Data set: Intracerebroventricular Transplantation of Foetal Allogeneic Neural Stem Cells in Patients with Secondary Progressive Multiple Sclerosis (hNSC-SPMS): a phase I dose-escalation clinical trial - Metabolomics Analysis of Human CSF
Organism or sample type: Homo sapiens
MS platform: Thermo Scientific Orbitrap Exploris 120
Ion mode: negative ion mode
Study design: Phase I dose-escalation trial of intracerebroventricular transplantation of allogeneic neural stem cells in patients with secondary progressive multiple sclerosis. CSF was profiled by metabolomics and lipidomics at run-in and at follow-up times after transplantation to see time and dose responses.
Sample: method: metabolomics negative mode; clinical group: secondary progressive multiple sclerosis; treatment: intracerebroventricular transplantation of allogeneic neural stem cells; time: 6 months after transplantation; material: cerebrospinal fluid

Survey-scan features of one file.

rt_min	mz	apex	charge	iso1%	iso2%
1.92	278.0151	4.0e5	-	-	-
1.92	243.1602	3.1e5	-	-	-
1.92	375.0245	1.7e5	-	-	-
1.92	118.9269	1.6e5	-	-	-
1.92	100.9337	1.3e5	-	-	-
1.92	303.0026	1.1e5	-	-	-
1.92	281.0096	1.0e5	-	-	-
1.93	212.0459	1.1e6	-	-	-
1.93	300.0256	8.1e5	1	11	14
1.93	359.0655	4.0e5	-	-	-
1.93	345.0498	3.1e5	-	-	-
1.93	313.1145	1.7e5	-	-	-
1.93	380.0328	1.4e5	-	-	-
1.93	403.3065	1.3e5	-	-	-
1.93	167.0201	1.2e5	-	-	-
1.93	317.0370	1.0e5	-	-	-
1.93	343.1763	8.3e4	-	-	-
1.93	282.9951	7.9e4	-	-	-
1.93	117.0557	6.6e4	-	-	-
1.93	209.1183	6.6e4	-	-	-
1.93	159.0663	6.5e4	-	-	-
1.93	240.0593	1.3e6	-	-	-
1.93	150.0091	9.0e5	-	-	-
1.93	151.0064	6.1e5	-	-	-
1.93	353.0136	5.6e5	-	-	-
1.93	168.0373	4.2e5	-	-	-
1.93	355.0107	3.4e5	-	-	-
1.93	91.0220	2.6e5	-	-	-
1.93	309.1381	1.9e5	-	-	-
1.93	169.0344	1.5e5	-	-	-
1.93	156.9909	1.5e5	-	-	-
1.93	74.9908	1.5e5	-	-	-
1.93	349.0730	9.1e4	-	-	-
1.93	275.0721	6.4e4	-	-	-
1.94	321.1196	1.3e6	-	-	-
1.94	262.0979	7.2e5	-	-	-
1.94	308.1029	2.7e5	-	-	-
1.94	177.0408	1.6e5	-	-	-
1.94	193.0870	1.4e5	-	-	-
1.94	181.0870	7.7e4	-	-	-
1.94	307.1585	5.2e5	-	-	-
1.94	237.0620	3.2e5	-	-	-
1.94	251.1289	1.1e5	-	-	-
1.94	358.9931	1.0e5	-	-	-
1.94	309.1532	1.0e5	-	-	-
1.94	279.2330	8.7e4	-	-	-
1.94	641.0908	7.1e4	-	-	-
1.95	226.0072	7.8e5	-	-	-
1.95	301.0057	6.9e5	-	-	-
1.95	227.0413	5.9e5	-	-	-
1.95	291.0158	5.2e5	-	-	-
1.95	305.0315	5.0e5	-	-	-
1.95	288.0437	4.8e5	-	-	-
1.95	447.0640	4.6e5	-	-	-
1.95	181.0358	3.8e5	-	-	-
1.95	289.0413	3.3e5	-	-	-
1.95	329.1970	3.1e5	-	-	-
1.95	227.0219	2.8e5	-	-	-
1.95	305.0883	2.2e5	-	-	-
1.95	361.1505	1.1e5	-	-	-
1.95	375.1660	1.1e5	-	-	-
1.95	205.0870	8.2e4	-	-	-
1.95	208.9843	7.1e4	-	-	-
1.95	138.0197	6.0e5	-	-	-
1.95	161.1003	4.8e5	-	-	-
1.95	144.0455	2.0e5	-	-	-
1.95	522.2376	1.4e5	-	-	-
1.96	168.0302	6.2e5	-	-	-
1.96	283.1039	5.7e5	-	-	-
1.96	143.1078	5.5e5	-	-	-
1.96	601.3230	4.2e5	-	-	-
1.96	273.0751	1.1e5	-	-	-
1.96	325.2022	8.2e4	-	-	-
1.96	135.0425	7.9e4	-	-	-
1.96	80.0016	7.2e4	-	-	-
1.96	870.5475	6.6e4	-	-	-
1.96	237.0984	8.5e5	-	-	-
1.96	253.0933	1.6e5	-	-	-
1.96	271.1551	1.5e5	-	-	-
1.96	182.9886	1.4e5	-	-	-
1.96	401.2180	6.7e4	-	-	-
1.96	806.1947	6.6e4	-	-	-
1.96	323.1687	1.1e5	-	-	-
1.96	228.9905	7.8e4	-	-	-
1.96	321.1746	7.7e4	-	-	-
1.96	522.7393	7.5e4	-	-	-
1.97	301.0601	7.5e5	-	-	-
1.97	222.1211	5.6e5	-	-	-
1.97	226.9869	2.8e5	-	-	-
1.97	150.9888	2.6e5	-	-	-
1.97	235.0647	2.1e5	-	-	-
1.97	295.0860	1.6e5	-	-	-
1.97	155.0714	1.4e5	-	-	-
1.97	155.0018	1.3e5	-	-	-
1.97	208.1055	1.2e5	-	-	-
1.97	212.1293	7.0e4	-	-	-
1.97	299.0265	8.3e5	-	-	-
1.97	256.1919	2.6e5	-	-	-
1.97	227.0588	2.3e5	-	-	-
1.97	379.1560	2.2e5	-	-	-
1.97	136.8631	1.4e5	-	-	-
1.97	277.1443	1.3e5	-	-	-
1.97	167.8367	8.9e4	-	-	-
1.97	161.0608	8.7e4	-	-	-
1.97	325.1659	7.8e4	-	-	-
1.98	279.1636	8.5e5	1	16	-
1.98	345.0318	1.7e5	-	-	-
1.98	313.0421	1.2e5	-	-	-
1.98	281.1395	6.4e4	-	-	-
1.98	329.2334	2.0e5	-	-	-
1.98	253.0753	1.6e5	-	-	-
1.98	238.0980	1.0e5	-	-	-
1.98	297.2072	9.8e4	-	-	-
1.98	163.0401	9.1e4	-	-	-
1.98	160.0378	7.5e4	-	-	-
1.99	305.2156	8.9e5	1	17	-
1.99	337.1845	9.9e4	-	-	-
1.99	898.5789	8.5e4	-	-	-
1.99	332.1741	8.3e4	-	-	-
1.99	238.1018	7.1e4	-	-	-
1.99	445.2962	1.1e5	-	-	-
1.99	212.8347	9.8e4	-	-	-
2.00	255.2330	9.8e5	-	-	-
2.00	161.1004	5.4e5	-	-	-
2.00	383.0445	1.9e5	-	-	-
2.00	462.1156	1.5e5	-	-	-
2.00	214.8328	1.0e5	-	-	-
2.00	227.2017	9.2e4	-	-	-
2.00	277.1807	8.1e4	-	-	-
2.00	127.8974	7.3e4	-	-	-
2.00	149.0608	1.2e6	1	12	-
2.00	150.0019	5.7e5	-	-	-
2.00	393.1716	2.0e5	-	-	-
2.00	237.0440	1.2e5	-	-	-
2.00	223.1252	9.4e4	-	-	-
2.00	371.0840	7.7e4	-	-	-
2.00	307.1551	7.5e4	-	-	-
2.00	258.1792	7.2e4	-	-	-
2.00	225.1132	7.0e4	-	-	-
2.00	470.2611	6.6e4	-	-	-
2.01	397.2266	1.1e6	-	-	-
2.01	421.2266	5.4e5	-	-	-
2.01	329.2882	2.0e5	-	-	-
2.01	179.0730	1.8e5	-	-	-
2.01	716.5236	1.6e5	-	-	-
2.01	129.0921	1.4e5	-	-	-
2.01	269.1759	9.8e4	-	-	-
2.01	377.0581	1.5e6	1	13	-
2.01	353.0136	1.4e6	1	17	43
2.01	199.1340	7.7e5	1	12	-
2.01	318.0361	6.3e5	-	-	-
2.01	441.2528	6.2e5	-	-	-
2.01	261.0984	4.4e5	-	-	-
2.01	319.0340	4.3e5	-	-	-
2.01	275.1140	3.9e5	-	-	-
2.01	178.0769	3.9e5	-	-	-
2.01	323.1898	3.2e5	-	-	-
2.01	321.1196	2.9e5	-	-	-
2.01	241.1081	1.3e5	-	-	-
2.01	482.2546	1.1e5	-	-	-
2.01	833.6096	7.9e4	-	-	-
2.01	804.5766	7.8e5	-	-	-
2.01	762.5849	7.1e5	-	-	-
2.01	793.5794	5.9e5	1	25	-
2.01	819.5955	5.2e5	-	-	-
2.01	766.5392	5.0e5	-	-	-
2.01	419.1514	4.1e5	-	-	-
2.01	855.5952	3.4e5	-	-	-
2.01	415.2337	2.3e5	-	-	-
2.01	136.8631	2.0e5	-	-	-
2.01	787.5970	1.4e5	-	-	-
2.01	869.6749	1.2e5	-	-	-
2.01	867.5945	6.5e4	-	-	-
2.01	892.6072	6.4e4	-	-	-
2.02	301.0057	1.3e6	-	-	-
2.02	257.1758	4.6e5	-	-	-
2.02	302.0049	2.5e5	-	-	-
2.02	389.1817	2.0e5	-	-	-
2.02	313.0422	1.7e5	-	-	-
2.02	403.1970	1.7e5	-	-	-
2.02	336.9824	1.3e5	-	-	-
2.02	269.2122	9.8e4	-	-	-
2.02	794.5481	8.9e4	-	-	-
2.02	286.2024	9.3e5	-	-	-
2.02	179.9858	9.1e5	-	-	-
2.02	272.1868	6.5e5	-	-	-
2.02	318.2287	4.2e5	1	34	-
2.02	409.2361	4.1e5	1	24	-
2.02	304.2130	4.1e5	-	-	-
2.02	226.1812	3.1e5	-	-	-
2.02	181.9828	2.9e5	-	-	-
2.02	211.1339	2.2e5	-	-	-
2.02	169.0870	2.1e5	-	-	-
2.02	421.1483	1.9e5	-	-	-
2.02	91.0220	1.5e5	-	-	-
2.02	358.9932	1.2e5	-	-	-
2.02	656.1600	1.0e5	-	-	-
2.02	657.1574	7.4e4	-	-	-
2.02	357.1918	6.9e4	-	-	-
2.02	303.1814	6.8e4	-	-	-
